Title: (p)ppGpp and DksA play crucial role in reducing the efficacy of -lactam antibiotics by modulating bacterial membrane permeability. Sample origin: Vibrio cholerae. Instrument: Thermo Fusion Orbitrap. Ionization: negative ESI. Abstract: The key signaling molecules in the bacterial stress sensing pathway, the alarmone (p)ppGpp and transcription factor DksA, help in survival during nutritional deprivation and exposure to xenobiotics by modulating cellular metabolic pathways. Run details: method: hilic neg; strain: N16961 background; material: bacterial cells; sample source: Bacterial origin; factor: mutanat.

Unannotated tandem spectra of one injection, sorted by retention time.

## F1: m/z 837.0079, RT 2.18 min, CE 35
> 70.9457 | 999
> 140.9753 | 792
> 87.9723 | 711
> 72.9427 | 578
> 462.9896 | 529
> 142.9722 | 517
> 355.9841 | 452
> 123.9488 | 361
> 195.9753 | 353
> 193.9785 | 329
> 89.9693 | 328
> 409.9858 | 287
> 445.3225 | 287
> 125.9458 | 285

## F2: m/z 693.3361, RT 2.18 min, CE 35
> 140.9752 | 999
> 142.9724 | 798
> 87.9724 | 796
> 70.9456 | 701
> 123.9487 | 539
> 227.2014 | 481
> 193.9787 | 461
> 72.9427 | 390
> 195.9756 | 346
> 299.9856 | 298
> 462.9890 | 293
> 461.9912 | 292
> 89.9691 | 271
> 125.9456 | 261

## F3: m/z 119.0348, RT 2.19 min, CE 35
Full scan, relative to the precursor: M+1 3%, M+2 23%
> 59.0135 | 999

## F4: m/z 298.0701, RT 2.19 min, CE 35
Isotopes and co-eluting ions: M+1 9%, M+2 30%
> 100.0399 | 999
> 183.0113 | 707
> 70.0894 | 463
> 82.0466 | 381

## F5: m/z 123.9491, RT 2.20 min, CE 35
> 88.9860 | 999
> 68.0300 | 974
> 68.9094 | 953
> 71.0795 | 949

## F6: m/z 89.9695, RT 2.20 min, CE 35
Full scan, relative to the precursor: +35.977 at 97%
> 51.8634 | 999
> 54.9812 | 963
> 69.5651 | 945
> 53.0791 | 936
> 69.3071 | 876

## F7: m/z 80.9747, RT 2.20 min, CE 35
> 52.7806 | 999
> 55.3585 | 972

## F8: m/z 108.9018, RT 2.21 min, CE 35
> 108.9015 | 999
> 97.2175 | 165
> 51.5550 | 159
> 68.5580 | 156
> 83.3427 | 156
> 97.9086 | 156
> 51.5772 | 146
> 69.4156 | 139

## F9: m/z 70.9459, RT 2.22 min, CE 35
> 60.7805 | 999
> 60.7166 | 794
> 60.1199 | 785

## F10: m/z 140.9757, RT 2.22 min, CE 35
> 59.0135 | 999
> 79.0186 | 43
> 104.0464 | 22
> 94.8782 | 22

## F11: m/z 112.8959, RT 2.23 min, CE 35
> 68.9954 | 999
> 95.9517 | 92
> 55.3443 | 51
> 88.4118 | 50
> 65.4146 | 48
> 65.2915 | 47
> 80.0731 | 46
> 56.8585 | 46
> 61.4434 | 43
> 83.2651 | 42

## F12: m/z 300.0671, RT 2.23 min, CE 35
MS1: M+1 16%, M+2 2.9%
> 100.0401 | 999
> 59.0134 | 566
> 225.7583 | 552
> 88.0401 | 484
> 79.9352 | 465
> 133.9537 | 436
> 103.8956 | 424
